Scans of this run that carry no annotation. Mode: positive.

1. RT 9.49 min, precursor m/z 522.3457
High, above 30% of base peak: [522.346]
Mid, 5-30%: [184.889	252.879]
Low, below 5%: [90.977	253.877	320.865	346.791	367.341]

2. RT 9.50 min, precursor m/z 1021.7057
High, above 30% of base peak: [1021.702]
Low, below 5%: [158.965	200.955	226.950]

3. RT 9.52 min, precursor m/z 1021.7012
High, above 30% of base peak: [1021.701]
Mid, 5-30%: [158.965	226.953]
Low, below 5%: [140.068	200.952	216.926	228.203	362.926	378.915	446.901	478.751	514.892	546.843	614.829	650.850]

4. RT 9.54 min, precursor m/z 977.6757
High, above 30% of base peak: [977.674]
Low, below 5%: [158.964	200.952	226.952	227.200	430.913]

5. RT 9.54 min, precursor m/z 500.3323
High, above 30% of base peak: [90.977	158.964	184.890	226.952	500.331]
Mid, 5-30%: [252.876	497.320]
Low, below 5%: [159.968	226.876	227.954	320.865]

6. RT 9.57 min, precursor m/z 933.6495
High, above 30% of base peak: [933.649]

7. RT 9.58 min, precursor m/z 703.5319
High, above 30% of base peak: [226.952	703.534]
Mid, 5-30%: [90.976	158.963	200.954	216.923	226.878	227.956	294.866	294.943	362.854	362.927]
Low, below 5%: [184.889	363.855	378.921	430.839	430.898	701.410]

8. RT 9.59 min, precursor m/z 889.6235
High, above 30% of base peak: [889.623]
Low, below 5%: [227.201]

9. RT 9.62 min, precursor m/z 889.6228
High, above 30% of base peak: [889.622]
Low, below 5%: [226.952]

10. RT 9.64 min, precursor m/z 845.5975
High, above 30% of base peak: [845.597]

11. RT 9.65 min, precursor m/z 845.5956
High, above 30% of base peak: [845.596]

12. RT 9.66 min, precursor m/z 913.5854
High, above 30% of base peak: [226.952	845.599	846.600]
Mid, 5-30%: [158.963	200.952	218.919	336.926	368.891	378.914	430.915	446.903	572.849	847.601	848.608	909.677	910.643]
Low, below 5%: [90.977	216.918	310.930	352.896	354.898	472.883	506.851	572.773	640.832]

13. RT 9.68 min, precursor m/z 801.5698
High, above 30% of base peak: [801.570]

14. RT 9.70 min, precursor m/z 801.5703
High, above 30% of base peak: [801.570]
Low, below 5%: [226.951]

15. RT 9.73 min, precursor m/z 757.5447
High, above 30% of base peak: [757.544]

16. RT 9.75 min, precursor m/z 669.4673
High, above 30% of base peak: [200.953	226.950	669.466]
Mid, 5-30%: [90.978	158.964	216.924	311.296	326.902	336.924]
Low, below 5%: [190.926	312.297	394.885]

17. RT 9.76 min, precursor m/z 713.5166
High, above 30% of base peak: [713.517]
Low, below 5%: [226.951]

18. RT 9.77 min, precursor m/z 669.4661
High, above 30% of base peak: [158.963	226.951	669.463]
Mid, 5-30%: [90.977	190.921	200.951	311.292	326.901	336.927	667.404]

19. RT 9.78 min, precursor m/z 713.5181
High, above 30% of base peak: [713.518]

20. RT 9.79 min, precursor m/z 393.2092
High, above 30% of base peak: [393.209]
Mid, 5-30%: [90.977	134.098	158.961]
Low, below 5%: [226.951	391.191]

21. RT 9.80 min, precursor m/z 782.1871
High, above 30% of base peak: [782.189]
Mid, 5-30%: [226.950]
Low, below 5%: [158.965	174.953	200.953	216.924	310.930	326.901	336.929	354.893	362.930	378.914	446.904	587.555	713.527	779.519]

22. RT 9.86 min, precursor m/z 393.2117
High, above 30% of base peak: [393.209]
Mid, 5-30%: [90.977	158.963]
Low, below 5%: [134.097]

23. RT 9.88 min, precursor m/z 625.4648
High, above 30% of base peak: [622.029	625.465]
Mid, 5-30%: [623.031]
Low, below 5%: [158.964	216.922	226.952	393.970	415.973	455.987	475.993	477.991	540.006	541.007	558.015]

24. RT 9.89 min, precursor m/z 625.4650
High, above 30% of base peak: [622.030	625.465]
Mid, 5-30%: [226.951	477.990	540.005	623.031]
Low, below 5%: [158.965	216.921	218.920	393.971	413.978	455.986	475.996	541.006	558.018]

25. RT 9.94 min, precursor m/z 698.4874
High, above 30% of base peak: [158.964	226.952	698.486]
Mid, 5-30%: [90.978	200.952	216.923	362.926]
Low, below 5%: [174.951	218.918	232.915	354.898	362.852	368.879	430.919	695.400	695.465]

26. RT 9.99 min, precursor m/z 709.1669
High, above 30% of base peak: [200.952	226.952	707.167	709.164]
Mid, 5-30%: [64.980	158.965	174.953	216.922	232.914	310.837	310.928	336.928	707.462	707.516]
Low, below 5%: [218.915	404.913]

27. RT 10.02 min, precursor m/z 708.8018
High, above 30% of base peak: [200.953	226.951]
Mid, 5-30%: [90.977	158.964	174.953	216.920	232.911	252.878	310.925	334.842	336.927	368.888	378.914	404.914	705.465	707.167]

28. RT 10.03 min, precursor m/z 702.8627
High, above 30% of base peak: [226.951]
Mid, 5-30%: [90.977	158.965	200.953	294.940	362.925]
Low, below 5%: [174.952	216.925	227.953	232.913	294.867	336.924	362.854	430.839	430.916	699.491	700.458]

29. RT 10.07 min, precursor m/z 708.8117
High, above 30% of base peak: [200.951]
Mid, 5-30%: [64.977	90.977	158.965	174.952	216.923	226.951	310.927	336.925	368.887	378.921	404.916	706.479	707.168]
Low, below 5%: [689.421]

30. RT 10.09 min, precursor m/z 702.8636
High, above 30% of base peak: [226.951]
Mid, 5-30%: [90.977	158.965	200.952	362.926]
Low, below 5%: [140.070	216.923	218.921	227.956	294.867	294.940	336.925	430.913	699.493	699.981]

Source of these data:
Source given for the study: Marine Sediment
Acquired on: impact
Extract: 50% methanol
Material: marine reef sediment
Method: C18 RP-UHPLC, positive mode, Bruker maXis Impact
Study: SEED Sediment Samples Dec 2018
